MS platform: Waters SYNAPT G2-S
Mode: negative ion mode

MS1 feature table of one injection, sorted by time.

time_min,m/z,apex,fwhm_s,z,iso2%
0.52,148.900,1.2e2,11,-,-
0.54,392.845,2.7e2,13,-,-
0.54,307.854,2.3e2,24,-,-
0.54,369.859,1.8e2,8,-,-
0.54,307.886,1.1e2,9,-,-
0.54,528.822,1.1e2,13,-,-
0.56,166.911,2.8e2,10,-,-
0.56,326.902,2.6e2,10,-,-
0.56,200.880,1.9e2,8,-,-
0.56,324.864,1.7e2,11,-,-
0.56,272.880,1.6e2,7,-,-
0.56,162.983,1.5e2,6,-,-
0.56,262.860,1.0e2,11,-,-
0.56,269.212,9.9e1,18,-,-
0.59,285.910,1.8e2,6,-,-
0.59,185.884,1.6e2,12,-,-
0.60,180.923,1.4e2,27,-,-
0.62,156.894,1.8e2,18,-,-
0.62,184.950,1.7e2,7,-,-
0.62,236.929,1.6e2,7,-,-
0.65,166.925,2.3e2,8,-,-
0.65,427.855,2.1e2,35,-,-
0.67,158.978,1.1e2,16,-,-
0.69,117.936,1.9e2,25,-,-
0.71,317.879,2.2e2,27,-,-
0.71,192.928,1.8e2,7,-,-
0.71,247.894,1.5e2,19,-,-
0.71,178.050,1.4e2,16,-,-
0.71,134.988,1.1e2,8,-,-
0.71,256.954,9.9e1,8,-,-
0.72,143.935,2.6e2,16,-,-
0.72,129.976,1.5e2,14,-,-
0.72,384.932,1.3e2,14,-,-
0.72,160.892,1.1e2,16,-,-
0.74,161.925,2.7e2,12,-,-
0.77,210.949,2.2e2,52,-,-
0.77,339.196,1.3e2,12,-,-
0.79,420.839,2.3e2,16,-,-
0.79,446.902,1.8e2,9,-,-
0.80,311.167,1.8e2,16,-,-
0.80,200.881,1.1e2,14,-,-
0.82,182.954,2.3e2,15,-,-
0.82,102.956,2.1e2,8,-,-
0.82,446.159,1.8e2,31,-,-
0.82,134.048,1.1e2,13,-,-
0.84,218.983,1.7e2,6,-,-
0.85,335.890,1.8e2,15,-,-
0.85,284.269,1.5e2,21,-,-
0.85,225.896,1.1e2,6,-,-
0.87,285.909,1.4e2,7,-,-
0.87,297.899,1.3e2,16,-,-
0.91,631.178,1.8e2,14,-,-
0.91,236.927,1.7e2,7,-,-
0.91,158.894,1.6e2,9,-,-
0.91,339.864,1.3e2,24,-,-
0.92,356.828,2.0e2,15,-,-
0.92,268.868,2.0e2,19,-,-
0.95,339.200,2.5e2,8,-,-
0.97,159.894,1.4e2,17,-,-
0.97,369.860,1.4e2,16,-,-
0.97,230.957,1.0e2,7,-,-
0.99,172.991,1.9e2,20,-,-
0.99,324.861,1.7e2,7,-,-
0.99,180.923,1.2e2,12,-,-
1.00,316.944,1.9e2,9,-,-
1.00,174.023,1.7e2,8,-,-
1.00,240.871,1.7e2,11,-,-
1.00,158.978,1.6e2,12,-,-
1.00,152.978,1.4e2,10,-,-
1.02,160.892,1.8e2,24,-,-
1.02,118.966,1.4e2,25,-,-
1.02,256.953,1.2e2,7,-,-
1.05,311.168,2.0e2,18,-,-
1.05,184.877,1.9e2,12,-,-
1.05,508.871,1.2e2,11,-,-
1.05,162.983,1.1e2,10,-,-
1.09,211.907,2.4e2,29,-,-
1.09,372.898,1.7e2,15,-,-
1.11,184.950,1.8e2,10,-,-
1.13,236.930,1.6e2,7,-,-
1.13,269.210,1.5e2,5,-,-
1.13,120.938,1.4e2,9,-,-
1.13,278.854,1.1e2,9,-,-
1.13,460.838,8.5e1,13,-,-
1.15,160.893,1.8e2,42,-,-
1.15,200.879,1.7e2,13,-,-
1.17,365.880,2.9e2,15,-,-
1.17,143.935,2.3e2,18,-,-
1.17,394.891,8.5e1,15,-,-
1.19,316.945,2.1e2,14,-,-
1.20,320.888,1.8e2,12,-,-
1.20,158.893,1.7e2,9,-,-
1.20,186.931,1.4e2,7,-,-
1.20,134.988,1.4e2,13,-,-
1.22,375.874,2.3e2,20,-,-
1.22,156.895,2.1e2,16,-,-
1.22,339.200,1.6e2,22,-,-
1.22,176.960,1.6e2,9,-,-
1.22,196.921,1.5e2,13,-,-
1.22,443.861,1.4e2,12,-,-
1.24,397.857,2.0e2,10,-,-
1.24,149.908,1.6e2,17,-,-
1.25,162.894,2.2e2,11,-,-
1.25,166.924,2.0e2,33,-,-
1.25,440.886,1.9e2,17,-,-
1.25,335.891,1.9e2,12,-,-
1.25,159.894,1.8e2,15,-,-
1.27,294.885,1.5e2,10,-,-
1.27,185.884,1.4e2,7,-,-
1.27,182.953,1.2e2,6,-,-
1.29,323.855,2.6e2,21,-,-
1.29,356.830,1.9e2,7,-,-
1.29,134.047,1.6e2,16,-,-
1.32,136.983,1.7e2,12,-,-
1.32,211.911,1.6e2,15,-,-
1.32,178.051,1.4e2,11,-,-
1.32,117.928,1.3e2,16,-,-
1.33,427.855,1.9e2,14,-,-
1.35,459.829,1.8e2,12,-,-
1.35,322.885,1.1e2,12,-,-
1.35,369.859,1.0e2,8,-,-
1.35,258.913,1.0e2,14,-,-
1.37,631.184,1.6e2,11,-,-
1.39,176.958,1.8e2,12,-,-
1.39,391.845,1.5e2,8,-,-
1.39,151.013,1.2e2,10,-,-
1.39,232.914,1.0e2,9,-,-
1.40,218.982,2.2e2,16,-,-
1.40,279.853,1.7e2,3,-,-
1.42,101.942,2.9e2,7,-,-
1.42,372.898,1.8e2,20,-,-
1.44,339.862,1.9e2,7,-,-
1.45,325.183,2.9e2,26,-,-
1.45,307.854,2.1e2,27,-,-
1.45,184.878,2.1e2,8,-,-
1.47,446.160,2.3e2,17,-,-
1.50,459.824,1.6e2,12,-,-
1.50,324.860,1.5e2,23,-,-
1.52,420.837,2.1e2,40,-,-
1.52,369.858,1.6e2,7,-,-
1.52,440.886,1.5e2,10,-,-
1.53,102.949,2.4e2,24,-,-
1.53,385.189,1.5e2,15,-,-
1.55,392.777,1.0e2,12,-,-
1.57,424.816,1.9e2,19,-,-
1.57,164.895,1.5e2,8,-,-
1.59,229.874,2.5e2,26,-,-
1.59,359.864,1.4e2,5,-,-
1.59,158.979,1.2e2,10,-,-
1.59,256.954,1.1e2,11,-,-
1.60,514.889,1.3e2,11,-,-
1.62,427.856,2.7e2,12,-,-
1.62,371.899,1.4e2,11,-,-
1.62,237.907,1.3e2,13,-,-
1.62,247.892,1.1e2,12,-,-
1.64,134.988,1.8e2,19,-,-
1.65,375.878,1.8e2,17,-,-
1.65,437.847,1.7e2,10,-,-
1.65,271.873,1.4e2,11,-,-
1.68,359.871,2.8e2,8,-,-
1.70,161.926,2.7e2,15,-,-
1.70,285.907,2.0e2,27,-,-
1.70,311.831,1.4e2,10,-,-
1.70,136.983,1.3e2,22,-,-
1.72,311.167,2.0e2,10,-,-
1.72,225.898,1.4e2,11,-,-
1.75,440.883,1.3e2,24,-,-
1.77,243.879,2.7e2,7,-,-
1.79,117.929,2.7e2,11,-,-
1.79,210.949,1.9e2,36,-,-
1.79,446.903,1.5e2,14,-,-
1.79,237.927,1.5e2,7,-,-
1.82,397.856,1.5e2,6,-,-
1.84,317.881,2.1e2,16,-,-
1.84,631.178,1.5e2,10,-,-
1.84,335.887,1.3e2,19,-,-
1.87,307.891,1.6e2,8,-,-
1.88,369.859,1.9e2,18,-,-
1.90,271.876,1.4e2,9,-,-
1.90,237.907,1.3e2,15,-,-
1.92,158.979,1.8e2,14,-,-
1.92,372.900,1.7e2,39,-,-
1.92,184.951,1.5e2,6,-,-
1.92,306.917,1.3e2,18,-,-
1.93,407.847,1.3e2,11,-,-
1.95,167.918,2.6e2,13,-,-
1.95,134.047,2.6e2,14,-,-
1.95,290.882,1.5e2,6,-,-
1.95,102.948,1.2e2,9,-,-
1.97,307.854,2.2e2,9,-,-
1.97,256.954,1.6e2,26,-,-
2.00,316.947,2.4e2,33,-,-
2.00,218.982,2.1e2,22,-,-
2.02,200.881,2.1e2,60,-,-
2.02,117.936,1.8e2,54,-,-
2.02,185.885,1.5e2,7,-,-
2.02,149.907,1.4e2,15,-,-
2.05,631.183,1.9e2,16,-,-
2.07,359.869,1.8e2,23,-,-
2.07,335.889,1.3e2,10,-,-
2.07,397.857,1.2e2,6,-,-
2.08,178.978,2.8e2,18,-,-
2.12,176.960,2.0e2,25,-,-
2.12,240.904,1.5e2,12,-,-
2.12,246.886,1.3e2,10,-,-
2.13,256.237,2.2e2,16,-,-
2.13,427.856,1.4e2,13,-,-
2.13,120.938,1.2e2,6,-,-
2.15,151.922,2.8e2,8,-,-
2.17,218.982,2.6e2,19,-,-
2.17,352.856,2.4e2,16,-,-
2.17,365.887,2.0e2,12,-,-
2.17,178.051,1.9e2,8,-,-
2.17,311.164,1.4e2,5,-,-
2.19,394.889,1.6e2,14,-,-
2.19,238.932,1.2e2,8,-,-
2.20,440.888,2.1e2,21,-,-
2.23,375.876,1.7e2,8,-,-
2.23,322.886,1.2e2,12,-,-
2.27,397.859,2.1e2,9,-,-
2.27,247.894,1.2e2,13,-,-
2.27,135.902,1.2e2,8,-,-
2.30,166.910,1.8e2,34,-,-
2.33,102.972,2.5e2,15,-,-
2.37,256.239,1.0e2,9,-,-
2.39,229.874,2.4e2,18,-,-
2.39,129.976,1.9e2,32,-,-
2.41,279.857,1.9e2,12,-,-
2.41,232.916,1.4e2,11,-,-
2.43,631.182,2.3e2,12,-,-
2.45,117.936,2.5e2,12,-,-
2.45,237.907,1.6e2,6,-,-
2.47,317.879,2.0e2,7,-,-
2.47,326.904,1.4e2,12,-,-
2.48,240.911,2.8e2,15,-,-
2.50,311.167,2.3e2,11,-,-
2.50,375.875,1.8e2,17,-,-
2.53,268.868,2.2e2,17,-,-
2.53,284.266,1.7e2,10,-,-
2.53,427.856,1.3e2,10,-,-
2.53,275.008,1.3e2,11,-,-
2.55,211.908,2.3e2,15,-,-
2.55,162.893,1.9e2,59,-,-
2.57,129.975,2.1e2,9,-,-
2.57,323.855,1.9e2,32,-,-
2.60,320.886,2.1e2,35,-,-
2.60,385.187,1.4e2,10,-,-
2.60,127.016,1.2e2,7,-,-
2.61,134.987,1.4e2,8,-,-
2.63,269.209,1.4e2,6,-,-
2.63,146.933,1.3e2,11,-,-
2.65,352.853,2.6e2,20,-,-
2.67,178.051,2.6e2,19,-,-
2.67,284.267,1.2e2,4,-,-
2.68,135.902,2.2e2,15,-,-
2.68,440.886,1.9e2,18,-,-
2.70,218.984,2.4e2,14,-,-
2.70,172.097,1.2e2,11,-,-
2.72,297.243,2.4e2,9,-,-
2.72,271.228,1.8e2,9,-,-
2.72,269.215,1.1e2,7,-,-
2.73,229.874,2.1e2,11,-,-
2.73,114.935,2.0e2,9,-,-
2.73,120.938,1.8e2,23,-,-
2.75,111.082,2.2e2,6,-,-
2.75,117.935,2.1e2,14,-,-
2.78,316.949,2.1e2,13,-,-
2.78,256.237,2.1e2,18,-,-
2.81,339.197,1.2e2,8,-,-
2.83,339.863,1.5e2,9,-,-
2.83,427.855,1.1e2,9,-,-
2.85,158.979,2.2e2,15,-,-
2.85,268.867,1.3e2,8,-,-
2.87,200.880,1.8e2,13,-,-
2.87,211.907,1.4e2,7,-,-
2.87,297.900,1.4e2,10,-,-
2.88,325.182,2.5e2,7,-,-
2.88,134.047,2.3e2,17,-,-
2.88,156.894,1.7e2,9,-,-
2.90,143.936,2.3e2,33,-,-
2.92,359.870,2.1e2,20,-,-
2.93,365.883,3.1e2,21,-,-
2.93,159.894,1.9e2,13,-,-
2.96,269.210,2.2e2,7,-,-
2.96,446.160,2.2e2,21,-,-
2.96,240.902,2.0e2,14,-,-
2.98,631.178,2.3e2,17,-,-
2.98,375.877,2.0e2,13,-,-
2.98,120.937,1.5e2,6,-,-
2.98,437.847,1.1e2,19,-,-
3.00,102.949,2.3e2,9,-,-
3.00,297.245,1.6e2,8,-,-
3.00,294.884,1.5e2,16,-,-
3.00,184.877,1.1e2,19,-,-
3.01,323.853,2.2e2,24,-,-
3.03,185.884,1.4e2,30,-,-
3.05,166.923,2.8e2,12,-,-
3.08,121.029,1.6e2,9,-,-
3.10,340.007,2.0e2,13,-,-
3.12,229.874,3.0e2,12,-,-
3.12,172.992,1.9e2,12,-,-
3.15,317.879,2.4e2,6,-,-
3.16,325.184,1.7e2,13,-,-
3.16,184.951,1.7e2,30,-,-
3.16,159.894,1.1e2,9,-,-
3.18,268.869,2.1e2,28,-,-
3.20,311.169,3.0e2,11,-,-
3.21,285.910,1.8e2,14,-,-
3.21,149.907,1.5e2,17,-,-
3.23,372.899,1.9e2,22,-,-
3.23,129.936,9.2e1,11,-,-
3.25,397.860,1.9e2,20,-,-
3.27,185.885,2.3e2,10,-,-
3.27,631.174,1.8e2,9,-,-
3.27,157.087,1.7e2,7,-,-
3.28,375.877,1.8e2,12,-,-
3.28,120.938,1.6e2,11,-,-
3.30,310.926,2.0e2,12,-,-
3.30,261.850,1.4e2,6,-,-
3.30,446.162,1.2e2,11,-,-
3.30,118.966,1.1e2,18,-,-
3.33,240.909,2.6e2,14,-,-
3.33,365.888,2.3e2,8,-,-
3.33,365.878,1.7e2,7,-,-
3.35,104.954,1.5e2,11,-,-
3.36,243.879,2.8e2,15,-,-
3.36,102.949,2.5e2,7,-,-
3.36,339.864,1.2e2,7,-,-
3.38,176.960,1.8e2,22,-,-
3.40,443.863,1.2e2,6,-,-
3.41,427.857,1.6e2,25,-,-
3.41,166.925,1.5e2,16,-,-
3.41,237.909,1.4e2,20,-,-
3.43,284.271,1.8e2,10,-,-
3.45,143.935,3.1e2,8,-,-
3.45,356.829,2.4e2,21,-,-
3.45,211.909,2.1e2,8,-,-
3.45,323.221,1.8e2,14,-,-
3.45,437.845,1.3e2,11,-,-
3.47,158.979,2.5e2,10,-,-
3.47,117.936,2.3e2,27,-,-
3.47,440.888,1.9e2,43,-,-
3.47,231.931,1.4e2,10,-,-
3.47,271.874,1.2e2,8,-,-
3.48,323.855,2.3e2,15,-,-
3.48,311.167,1.4e2,11,-,-
3.51,240.904,2.1e2,28,-,-
3.51,233.930,1.9e2,11,-,-
3.53,316.946,2.0e2,19,-,-
3.53,340.005,1.9e2,19,-,-
3.55,129.976,3.0e2,17,-,-
3.56,256.236,1.5e2,18,-,-
3.56,178.051,1.3e2,10,-,-
3.58,134.048,2.3e2,4,-,-
3.60,285.907,2.3e2,6,-,-
3.60,114.989,1.6e2,8,-,-
3.63,162.894,2.3e2,18,-,-
3.65,420.844,1.6e2,9,-,-
3.67,268.867,2.0e2,14,-,-
3.67,232.915,1.2e2,11,-,-
3.70,184.877,2.1e2,12,-,-
3.71,356.829,1.8e2,27,-,-
3.73,375.876,1.8e2,8,-,-
3.73,236.928,1.8e2,6,-,-
3.73,335.890,1.6e2,15,-,-
3.75,146.934,2.8e2,6,-,-
3.75,240.910,2.5e2,12,-,-
3.75,229.874,2.4e2,10,-,-
3.75,246.886,2.0e2,23,-,-
3.75,372.900,1.4e2,7,-,-
3.75,307.890,1.4e2,8,-,-
3.76,118.966,1.4e2,24,-,-
3.78,317.880,2.7e2,9,-,-
3.78,307.857,2.1e2,16,-,-
3.80,200.881,2.2e2,16,-,-
3.80,459.830,1.2e2,14,-,-
3.82,268.869,3.0e2,14,-,-
3.82,196.920,1.4e2,6,-,-
3.82,172.991,1.4e2,12,-,-
3.82,326.903,1.2e2,13,-,-
3.83,211.907,2.3e2,49,-,-
3.85,378.916,2.6e2,16,-,-
3.88,371.901,2.0e2,11,-,-
3.88,427.854,1.6e2,8,-,-
3.90,243.881,2.5e2,6,-,-
3.90,440.886,2.2e2,14,-,-
3.90,240.904,1.7e2,11,-,-
3.91,150.915,2.0e2,58,-,-
3.93,218.983,2.7e2,8,-,-
3.93,256.235,1.3e2,14,-,-
3.95,162.893,2.5e2,19,-,-
3.95,225.896,2.1e2,24,-,-
3.96,385.188,2.6e2,19,-,-
3.98,151.012,2.4e2,11,-,-
3.98,247.892,1.5e2,14,-,-
4.00,102.949,2.4e2,18,-,-
4.02,232.914,1.2e2,13,-,-
4.03,117.929,2.7e2,22,-,-
4.03,241.899,1.5e2,7,-,-
4.08,365.881,2.8e2,17,-,-
